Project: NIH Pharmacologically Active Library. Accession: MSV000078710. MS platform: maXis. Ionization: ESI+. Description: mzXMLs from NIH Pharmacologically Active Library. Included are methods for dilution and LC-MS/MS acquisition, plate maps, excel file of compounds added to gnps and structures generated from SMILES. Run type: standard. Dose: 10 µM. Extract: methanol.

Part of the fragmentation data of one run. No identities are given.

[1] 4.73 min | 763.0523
mz	125.0147	126.0166	127.0115	193.0513	195.0471	381.0310	382.0345	383.0285	384.0334	385.0236
INTENSITY	56	4	19	4	4	100	21	86	12	21

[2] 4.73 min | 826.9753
mz	168.0978	171.0876	203.0351	289.0060	320.9544	347.0558	349.0479	442.9503	443.9514	444.9479	445.9487	446.9485	447.9510	448.9483	460.9648	461.9716	462.9608	463.9580	464.9553	466.9540	824.9857	826.9690
INTENSITY	11	10	12	13	12	15	11	56	31	100	17	56	23	12	53	24	58	11	28	23	10	25

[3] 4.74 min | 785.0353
mz	127.0123	295.0905	297.0701	310.7294	381.0431	385.0398	396.8851	403.0155	404.0191	404.6668	405.0100	406.0161	407.0104	431.1762	439.4774	454.8389	462.3019	477.8058	518.0989	518.7605	540.0080	707.0544
INTENSITY	15	18	19	14	15	16	17	77	19	16	100	25	22	17	19	20	22	20	23	17	17	16

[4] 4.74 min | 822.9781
mz	106.9317	203.0356	207.0445	227.2320	252.9210	254.9032	270.9861	271.9641	289.0327	334.9465	345.0583	347.0487	418.9196	442.9505	444.9487	445.9524	446.9531	446.9879	460.9666	462.9586	463.9613	464.9546
INTENSITY	13	45	15	15	21	13	15	14	16	18	58	15	14	90	90	13	36	13	100	82	31	36

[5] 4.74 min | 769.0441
mz	71.1006	93.0692	110.0475	125.0144	126.0186	127.0130	134.1050	195.0518	213.0792	238.1245	269.9329	381.0264	382.0356	383.0300	383.1090	383.8768	384.0293	385.0239	386.0302	387.0179	388.0267	668.7315
INTENSITY	6	6	6	56	10	34	8	5	5	6	5	31	10	95	5	5	34	100	46	24	6	6

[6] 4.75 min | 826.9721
mz	116.0143	168.0651	203.0332	205.0321	219.0301	321.9543	345.0583	347.0484	442.9519	443.9454	444.9525	445.9573	446.9489	447.9445	448.9421	460.9650	462.9610	463.9716	464.9606	466.9558	824.9856	826.9686
INTENSITY	8	11	21	9	8	9	11	9	27	10	100	18	46	12	10	26	60	18	32	11	17	12

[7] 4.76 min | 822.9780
mz	163.9815	171.9804	193.9763	204.0354	205.0304	268.9792	282.9793	319.9612	345.0524	347.9618	349.9308	442.9519	443.9526	444.9522	445.9510	446.9535	460.9575	461.9632	462.9573	463.9538	463.9926	822.9821
INTENSITY	19	31	13	12	15	17	15	12	36	12	11	100	18	93	18	40	44	17	55	25	19	33

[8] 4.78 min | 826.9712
mz	125.0138	168.0694	203.0343	204.0399	205.0333	268.9799	270.9804	289.0005	295.9666	442.9506	443.9727	444.9505	445.9529	446.9533	447.9555	460.9595	462.9586	463.9679	464.9615	822.9968	824.9647	826.9709
INTENSITY	16	21	13	13	27	12	12	16	12	38	13	100	16	72	22	31	51	15	26	21	12	18

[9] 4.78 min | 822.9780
mz	98.8694	124.8414	157.9642	205.0504	227.9226	282.8134	284.9697	291.9059	329.3894	345.0475	420.3958	442.9579	443.9528	444.9485	446.0233	446.9542	460.9611	461.9552	461.9655	462.9598	463.9693	464.9587
INTENSITY	25	20	23	19	19	20	19	19	23	36	24	80	49	63	23	35	100	21	31	64	55	20

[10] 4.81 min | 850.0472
mz	283.9997	322.1260	368.1735	421.2452	451.9574	454.9200	466.8539	470.9872	510.8131	517.8502	521.8163	563.9818	564.9750	591.3864	593.6732	603.3385	632.1571	673.6616	704.8815	807.9997	809.0032	847.5183
INTENSITY	19	19	27	21	21	22	22	21	26	27	33	20	29	29	22	35	21	29	25	100	44	27

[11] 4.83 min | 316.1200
mz	105.0670	107.0450	115.0132	120.0863	123.0819	135.0887	154.0118	157.9042	158.0968	159.1220	187.0821	189.0282	190.1655	192.9035	195.0992	237.2163	252.1493	258.3180	260.0617	260.9285	274.1151	316.1207
INTENSITY	25	26	38	26	18	26	100	48	39	33	31	23	36	35	26	29	22	20	25	28	31	12

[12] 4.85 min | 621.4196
mz	109.0975	291.8377	313.7433	321.1298	408.8736	418.8136	428.7370	448.8227	480.9258	484.8797	485.4496	488.7881	488.8806	490.8188	504.0827	508.3145	512.3521	530.7834	568.4474	616.0219	617.8511	621.4135
INTENSITY	11	9	11	9	9	13	13	8	15	8	8	8	8	8	12	13	9	9	11	9	11	100

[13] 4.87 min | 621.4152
mz	145.0992	249.0363	262.9900	308.1106	326.1570	331.2196	339.8748	345.0275	378.0961	378.3090	390.8849	391.7077	417.2632	426.8270	440.7843	448.7806	500.4831	507.3188	519.7900	525.9203	577.3417	621.4156
INTENSITY	5	5	4	5	5	6	6	5	4	5	5	5	6	6	5	7	5	5	5	5	4	100

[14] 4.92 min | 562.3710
mz	102.0953	128.1115	140.9763	155.0681	206.1004	210.1100	219.1738	220.1827	242.1338	264.0561	264.2016	266.1852	309.0894	325.1475	331.0238	336.1057	350.1816	357.0682	362.2643	362.7737	377.1443	515.2889
INTENSITY	27	35	38	32	49	33	30	34	31	29	41	80	27	33	30	27	31	28	100	30	27	28

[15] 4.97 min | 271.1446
mz	95.0439	102.8529	104.0615	146.1031	147.1149	148.1212	148.9897	153.0220	158.0491	159.0225	159.0541	159.0817	180.9881	184.1183	185.1189	198.1270	226.1471	245.0477
INTENSITY	34	21	29	24	32	29	37	100	42	44	37	25	32	35	36	32	20	34

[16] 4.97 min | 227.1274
mz	98.9762	101.9450	101.9747	138.9584	140.9906	147.9808	152.9538	164.9080	170.0179	171.1052	184.9754	192.9946	211.0126
INTENSITY	41	39	60	39	48	33	42	42	35	100	26	54	35

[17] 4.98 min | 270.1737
mz	82.1049	110.0433	116.0367	116.9164	117.0661	121.0303	129.8589	134.9406	147.1225	153.0243	158.0497	158.0992	159.0204	160.0950	177.8795	183.1042	184.0562	184.1131	184.9375	207.1018	244.0517	252.8829
INTENSITY	21	22	23	24	20	24	23	21	21	27	100	23	83	19	20	24	23	23	19	30	20	20

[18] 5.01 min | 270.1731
mz	88.9829	91.0355	93.0308	95.0478	105.0812	116.0324	117.0650	132.9618	138.9584	146.0381	153.0166	158.0041	158.0494	159.0493	160.0445	183.1123	183.9806	184.0886	196.9689	197.1058	214.1068	216.9197
INTENSITY	10	10	12	12	11	11	17	12	11	11	10	11	100	11	10	10	10	10	10	11	11	10

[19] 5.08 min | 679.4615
mz	201.9527	207.9792	243.1664	244.0704	267.9973	300.0483	307.1367	315.1022	345.1644	391.8536	392.2989	415.4926	423.9453	437.1939	459.1832	464.7573	465.9982	479.7744	610.4477	616.9710	664.1637	679.4596
INTENSITY	19	12	14	12	12	11	14	12	12	13	12	16	12	17	11	10	11	12	14	13	10	100

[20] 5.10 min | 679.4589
mz	187.8561	251.1926	285.8742	291.1549	301.9303	329.2702	390.4327	393.0247	402.1525	485.0115	491.0750	492.9866	538.2244	539.0743	545.3635	579.9944	603.2845	612.6037	621.4187	642.4219	669.9676	679.4578
INTENSITY	3	4	5	4	4	4	5	3	3	3	4	4	3	3	3	3	3	4	4	4	5	100

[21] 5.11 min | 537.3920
mz	95.0051	107.9654	127.0124	134.9916	153.0007	155.0038	189.0145	192.9367	246.1333	247.0741	247.1241	251.0759	256.9156	277.1353	288.9651	327.9713	333.8657	377.3806	406.9965	466.8322	469.2263	537.3904
INTENSITY	21	24	22	23	24	27	26	23	26	20	26	28	29	19	19	23	24	32	23	22	22	100

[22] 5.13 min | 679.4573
mz	125.0282	141.0071	146.9825	213.1081	299.1525	351.0836	419.9222	430.7174	431.4902	502.9438	503.5020	512.9019	541.2064	548.9526	573.1312	613.4016	619.9455	630.3811	662.4667	666.9927	672.3699	679.4614
INTENSITY	2	2	2	2	2	2	2	2	2	3	2	2	2	2	2	2	2	2	2	2	2	100

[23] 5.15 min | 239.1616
mz	67.0678	98.0064	116.0283	116.9402	120.0448	128.0666	135.9460	138.0753	141.1183	147.0067	151.1133	153.1287	156.0823	156.9776	157.0848	158.0455	165.0921	170.0986	171.1026	172.1005	184.1067	186.0726
INTENSITY	24	19	27	23	23	20	20	26	22	19	19	21	66	28	19	21	22	49	100	19	40	23

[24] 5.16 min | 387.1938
mz	127.0169	146.0598	149.0189	175.0146	176.0165	182.0447	202.1083	231.0725	231.1400	248.0762	257.9661	259.1567	264.8979	272.9465	275.0550	305.0404	313.0916	316.0604	316.1736	317.2895	331.1213	332.1114
INTENSITY	7	15	14	100	14	19	30	15	10	20	17	11	11	16	17	6	19	13	14	14	12	13

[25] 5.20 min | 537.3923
mz	186.0300	209.9530	212.0114	226.0904	230.0339	232.9197	248.1107	276.9795	288.1165	292.8724	295.1385	307.9011	313.2043	325.9128	377.2143	392.8629	427.0081	437.2023	439.2439	460.3057	534.3547	537.3987
INTENSITY	44	58	41	32	31	38	40	25	38	28	28	41	28	26	37	43	30	27	35	26	32	100

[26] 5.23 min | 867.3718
mz	129.8295	192.9837	215.0010	264.8104	285.8136	307.2065	313.3734	343.0193	357.4071	391.2195	437.1906	440.1871	453.1659	454.1702	455.1665	456.7426	489.8054	508.1532	598.2546	676.1275	720.8497	731.3939
INTENSITY	4	6	5	4	4	4	4	5	5	4	5	4	100	32	18	4	4	4	4	4	5	5

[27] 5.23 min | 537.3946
mz	98.9683	116.9660	122.0916	123.1106	124.9949	150.9690	185.0188	198.0851	208.8297	214.0099	279.0104	287.3399	299.2869	324.8141	337.8926	349.2067	381.1870	401.3983	421.7516	425.2003	434.5179	493.9326
INTENSITY	36	35	100	53	38	32	49	32	43	47	36	45	44	56	46	37	36	31	38	42	49	37

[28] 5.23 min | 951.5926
mz	95.0051	185.0215	233.0473	247.1429	258.3019	298.1036	328.2921	330.1773	437.1912	438.1981	439.1967	441.7586	453.1367	453.1808	477.1666	537.3989	580.9150	588.0413	614.7927	623.6631	625.7426	640.7278
INTENSITY	6	6	5	5	5	5	5	5	100	25	18	5	8	6	5	6	5	6	5	6	8	5

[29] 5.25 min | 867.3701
mz	263.9821	264.9564	386.0444	414.8359	437.1862	441.0605	450.0384	452.1309	453.1671	453.2743	454.1663	455.1709	456.1904	488.7975	532.7852	533.9159	551.7735	581.2512	682.7687	718.8796	729.3503	854.8755
INTENSITY	4	4	5	5	4	5	4	4	100	6	28	9	11	4	4	4	4	4	5	4	6	4

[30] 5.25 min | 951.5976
mz	173.1257	271.1247	301.1113	301.1459	385.0791	391.1411	411.2681	417.9347	425.5125	427.3950	436.9237	437.1904	437.3982	438.1965	439.1979	453.6685	471.1340	475.0432	537.3763	559.0204	703.0543	922.9937
INTENSITY	8	7	5	7	8	8	9	6	5	7	5	100	5	28	16	6	7	7	8	5	6	6

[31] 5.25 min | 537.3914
mz	192.9783	204.0457	250.9215	262.1162	293.2065	297.1183	315.1130	342.1207	343.1523	359.0611	374.9141	377.8178	395.1229	403.3829	404.8473	425.8205	437.1947	440.2041	442.4913	518.8470	534.8130	537.3953
INTENSITY	37	23	25	23	27	21	33	25	24	27	19	25	35	36	23	29	33	20	41	28	30	100

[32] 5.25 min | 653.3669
mz	69.9873	107.9613	124.9905	176.0157	186.0763	187.0631	187.0822	253.1428	265.0633	309.1458	313.1904	317.8217	322.8623	326.1609	347.8581	437.1276	437.1923	438.1881	439.1948	440.2249	442.9813	537.4188
INTENSITY	12	11	11	13	10	12	16	10	11	10	12	9	14	10	11	9	100	46	24	9	10	12

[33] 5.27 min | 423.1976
mz	102.0954	107.0862	145.0896	185.1244	185.9025	197.0081	202.9269	215.0273	221.0580	235.7563	277.1385	282.1610	291.1514	295.1932	311.0629	313.2043	331.2052	345.1127	350.0888	385.0281	385.1138	423.2011
INTENSITY	17	19	11	13	12	16	20	15	14	13	13	12	18	27	11	13	15	8	12	15	11	100

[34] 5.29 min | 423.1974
mz	125.0150	127.0796	130.9749	135.9691	138.1244	154.1574	160.0396	197.9085	202.1139	203.0799	210.9519	226.0752	283.8886	328.0432	328.2162	331.2231	342.0209	370.2918	372.6587	393.1546	393.6639	423.1993
INTENSITY	23	29	20	22	20	22	25	26	21	18	27	26	18	21	28	19	17	24	17	20	18	100

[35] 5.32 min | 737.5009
mz	274.1414	313.2184	340.8736	345.0313	386.0403	409.7717	437.0109	450.0255	471.3325	473.0019	494.9107	501.2672	521.0524	537.6796	538.3766	590.9263	597.0383	629.2376	678.8785	692.3554	718.2123	737.4998
INTENSITY	11	7	8	7	8	7	7	7	6	6	7	10	7	8	8	7	7	9	7	7	6	100

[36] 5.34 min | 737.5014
mz	174.1091	252.1240	267.0305	271.8001	300.8764	340.9215	349.8729	355.8924	379.2078	384.1851	386.8933	404.2226	412.7263	460.7585	470.8790	512.1002	528.2418	554.0477	573.6225	593.4644	614.8817	737.5045
INTENSITY	7	7	7	7	7	6	6	6	5	8	6	5	6	7	6	7	7	6	5	7	8	100

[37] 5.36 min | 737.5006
mz	119.9750	139.0006	181.1113	229.9372	284.1537	307.1157	309.1630	348.0508	422.8394	446.8390	462.0836	502.7208	516.1978	520.8796	522.3024	610.8312	646.3725	706.3348	710.9283	712.4310	727.5769	737.5040
INTENSITY	6	6	7	5	8	7	8	6	6	9	8	7	6	7	7	7	6	9	6	6	6	100

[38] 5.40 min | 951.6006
mz	132.9826	166.8665	215.9535	278.1335	342.0211	407.9325	410.3077	426.0790	427.0574	436.1334	437.1943	438.0058	438.1893	439.1996	441.3906	537.3862	537.6656	538.3936	561.7245	595.7744	710.4033	923.0596
INTENSITY	11	9	9	9	11	11	11	10	10	10	100	11	27	9	11	41	11	9	12	9	11	9

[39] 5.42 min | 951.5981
mz	252.9179	281.9872	300.8660	302.0928	311.0699	401.0595	424.0724	437.1882	437.2985	438.1981	439.1960	440.1973	453.8166	504.7536	535.2824	537.3948	538.3879	552.3110	565.3580	601.1011	621.1507	762.4083
INTENSITY	6	9	8	8	7	7	8	100	10	36	11	7	8	7	8	11	11	7	7	7	8	7

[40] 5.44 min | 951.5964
mz	172.0404	304.1268	328.3497	338.9873	355.0592	415.8333	437.1878	438.1910	439.1891	447.7650	484.7264	506.1360	537.3921	538.3991	540.3780	570.9273	588.7219	600.3497	638.7643	763.4635	809.6328	931.6782
INTENSITY	14	12	14	13	14	17	100	20	28	13	16	14	53	19	14	13	16	13	13	18	17	14

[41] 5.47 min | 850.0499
mz	155.0756	319.9361	337.0699	337.1073	338.1011	361.0133	371.8831	411.9542	437.1910	437.2521	438.1936	439.3230	441.8213	459.0637	537.3688	545.8885	574.8146	617.8957	657.9715	678.7123	720.9832	809.0157
INTENSITY	29	33	35	100	28	28	36	31	68	31	70	40	31	40	28	42	28	33	28	43	29	47

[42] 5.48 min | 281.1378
mz	49.0158	64.0798	103.0590	103.9581	133.0656	156.9277	166.0756	168.0823	185.1380	196.1040	207.0131	209.1060	212.1360	228.9665	231.1007	233.9597	235.1302	236.9496	240.1559	264.1728
INTENSITY	10	25	13	24	100	29	19	15	7	20	17	14	19	9	16	18	4	20	20	11

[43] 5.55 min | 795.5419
mz	102.0531	126.0205	135.0007	285.0601	299.1489	342.2564	374.9290	381.1245	396.8253	407.2129	437.1769	460.0960	512.8160	547.7406	567.0861	608.2412	645.6841	664.6198	760.3480	767.0033	793.3537	795.5391
INTENSITY	41	42	49	37	37	43	37	35	37	43	40	49	46	42	39	36	46	37	43	38	47	100

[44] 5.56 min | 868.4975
mz	253.2818	282.9570	290.3367	357.2413	382.1470	403.8861	406.2977	406.9238	429.1119	483.8462	497.5483	536.3092	537.3920	538.3914	538.6973	539.4012	540.4106	542.2021	544.0668	616.0463	681.6915	753.8584
INTENSITY	4	4	6	4	6	4	4	4	4	4	4	4	100	52	4	14	7	4	6	5	4	4

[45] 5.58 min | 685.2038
mz	211.0589	224.9425	250.1777	285.9851	298.0369	299.0251	338.0937	339.0642	345.1531	354.0953	355.0930	355.1245	356.0910	360.9943	437.1979	438.1223	460.9461	472.1493	496.4348	514.1196	595.3030	658.3645
INTENSITY	25	27	25	25	31	28	25	26	32	100	39	45	61	25	30	34	25	26	25	27	27	27

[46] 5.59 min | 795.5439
mz	245.1006	344.9609	352.1585	375.9164	393.9720	492.7697	498.7701	499.7485	505.0529	512.0233	523.7543	537.4030	538.3926	539.2126	552.8206	553.3776	621.7258	670.3638	728.3608	734.0550	793.4493	795.5441
INTENSITY	19	17	21	17	21	24	17	20	22	20	19	22	19	16	17	17	26	19	21	24	21	100

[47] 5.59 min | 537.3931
mz	125.0171	178.0255	194.0829	207.0589	221.0076	251.1515	296.8849	297.1764	304.7624	311.1576	321.9222	328.8152	365.0977	370.2001	383.4246	395.0791	405.2436	429.2566	471.3325	531.2698	535.2408	537.3914
INTENSITY	58	24	32	25	25	25	27	27	25	28	24	25	24	25	31	32	27	29	26	25	27	100

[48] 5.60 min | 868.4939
mz	161.0131	248.8887	339.4200	353.1491	354.0886	356.1815	369.1898	371.1658	442.9307	500.0914	537.3920	538.3933	538.4874	539.3877	559.8250	616.9858	635.4587	649.0370	655.9056	716.3412	783.8525	865.6454
INTENSITY	16	13	15	12	14	19	14	15	13	13	100	75	15	17	15	17	12	12	25	18	15	15

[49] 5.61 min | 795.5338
mz	217.9763	226.9485	283.1280	303.0345	345.9154	368.8954	378.8589	431.8047	444.4651	465.1951	482.8397	487.1045	512.1901	537.3893	538.3856	580.7711	586.6858	599.3797	616.7980	700.7179	753.4984	795.5305
INTENSITY	37	45	43	62	44	38	40	36	40	48	33	53	33	45	45	33	43	44	53	54	46	100

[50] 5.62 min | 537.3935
mz	63.9539	127.0168	205.0873	220.0882	274.9030	312.9646	314.8971	322.2256	323.9858	356.9442	386.0322	388.4409	394.8376	404.1743	411.9459	419.3350	424.2155	431.1884	436.8108	448.9786	496.1953	537.3904
INTENSITY	14	11	13	12	11	17	11	11	12	14	11	15	12	11	14	15	15	12	11	14	11	100

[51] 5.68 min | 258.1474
mz	97.0609	105.0038	105.0711	109.1017	110.0413	112.0822	118.8723	127.0438	139.9574	146.0200	147.0139	148.0188	169.0902	171.1035	176.0948	185.1217	198.1243	198.9292	216.1232	225.9407	234.9380	256.2013
INTENSITY	29	29	28	29	24	30	37	34	27	100	32	67	32	34	38	28	27	30	37	29	25	27

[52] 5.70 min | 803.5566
mz	177.9725	184.1670	211.1400	270.0638	283.0410	285.1814	346.1858	411.7484	454.8815	467.0816	502.7210	512.0191	533.7363	536.6094	537.3921	538.0165	538.3959	539.3953	540.3898	541.4151	550.8666	774.5024
INTENSITY	8	5	6	5	7	7	5	6	5	5	5	5	7	7	100	6	56	16	14	5	5	5

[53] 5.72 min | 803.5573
mz	240.3010	244.8734	271.7936	289.1475	299.1080	300.2484	322.1438	329.2306	365.0295	388.0923	395.9263	409.4657	430.9285	452.2112	455.0387	461.3269	482.3852	490.1492	537.3954	538.3947	539.3911	551.9323
INTENSITY	12	12	12	16	13	11	19	15	16	14	14	20	19	15	13	12	14	14	100	39	14	14

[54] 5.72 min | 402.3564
mz	64.9206	124.8882	125.0194	136.9248	196.0009	218.9473	233.0899	251.1359	251.1611	267.0435	268.3005	270.0933	270.8065	282.7197	283.2612	284.2606	285.2586	289.1429	297.8666	336.1572	341.2340	354.8907
INTENSITY	7	5	6	7	11	7	8	6	7	5	7	7	9	6	100	23	8	8	7	6	7	6

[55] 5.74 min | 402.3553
mz	93.0924	97.0649	101.0584	106.9030	120.1060	132.9414	135.0449	139.9858	156.1808	182.9941	201.9953	205.9893	211.0245	221.7541	240.1685	247.0242	282.1312	283.2625	283.3326	284.2541	337.0922	385.3410
INTENSITY	14	14	17	15	14	15	15	14	14	20	18	12	14	12	19	17	14	100	12	31	19	17

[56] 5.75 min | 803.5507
mz	306.8894	323.9362	346.2305	398.1554	399.2603	469.7614	496.7238	497.4649	499.1977	507.7544	510.9617	537.3890	538.4062	539.3765	551.9280	579.8032	597.8853	615.2228	677.6869	749.6796	761.7221	801.6006
INTENSITY	21	19	19	16	20	18	16	18	16	23	17	100	31	20	17	19	18	26	17	20	16	18

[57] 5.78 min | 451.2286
mz	113.1130	122.9540	163.8823	167.0390	178.9964	212.8470	213.0881	218.9238	236.8671	266.8974	283.0312	323.2309	328.3790	341.2342	357.9797	359.2545	362.0015	383.1562	387.1521	409.0392	413.2970	451.2267
INTENSITY	26	22	17	24	18	19	17	21	17	32	17	24	19	17	23	26	19	21	22	33	21	100

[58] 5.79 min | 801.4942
mz	107.9675	148.9486	149.0458	262.0970	268.9694	283.1518	287.1715	291.0600	291.8415	292.9272	317.1692	368.8996	418.9812	451.8095	537.3903	539.3798	548.2775	612.4514	617.1743	621.8012	722.2779	801.4917
INTENSITY	33	31	34	41	33	28	32	31	33	32	33	44	39	35	100	29	37	36	40	31	35	37

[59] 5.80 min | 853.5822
mz	187.0823	337.1032	359.0122	367.1470	435.2738	461.8746	481.1098	484.3809	484.9944	497.0788	537.3971	538.4372	557.9529	568.2917	578.7445	583.4801	599.3608	604.9384	702.7116	807.9995	810.0587	853.5872
INTENSITY	29	29	21	45	24	38	23	21	29	51	95	24	21	34	28	24	30	29	21	56	21	100

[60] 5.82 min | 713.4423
mz	158.9639	214.1236	238.8685	268.8551	284.0232	311.1895	316.2447	326.1530	328.1662	375.1917	390.8065	399.2482	407.1877	408.1831	410.0138	417.9917	441.9556	447.8034	462.8160	481.5420	602.2879	713.4455
INTENSITY	10	10	11	11	10	11	11	10	10	10	10	10	10	13	10	10	10	10	10	10	12	100

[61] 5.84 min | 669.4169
mz	112.9520	149.0966	158.0642	171.0602	193.1330	200.9244	201.0655	236.1659	243.1143	249.0740	271.1474	287.1442	296.0760	301.9440	329.2340	403.8424	433.2244	526.1851	537.3787	639.9622	667.4042	669.4130
INTENSITY	16	16	14	17	17	14	14	14	14	15	19	14	14	16	16	15	15	14	17	17	16	100

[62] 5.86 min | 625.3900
mz	127.0393	165.0563	185.0865	194.0108	200.1015	200.9330	203.0290	219.1756	230.1143	235.1730	240.9554	307.1402	335.1652	361.0172	362.9371	369.9973	427.0986	437.9476	537.3704	622.4176	623.3104	625.3942
INTENSITY	18	12	15	13	17	14	18	13	15	14	13	22	13	13	12	13	12	13	14	18	13	100

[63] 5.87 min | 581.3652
mz	111.0451	127.0300	141.0474	153.9451	156.0712	186.0843	199.0892	217.0723	230.1214	268.1831	272.0036	281.1389	287.1241	299.1584	301.0594	327.2508	331.2161	413.1429	465.4184	501.8066	526.3040	581.3618
INTENSITY	12	9	11	12	9	8	11	9	12	9	8	9	9	9	9	10	11	9	9	9	9	100
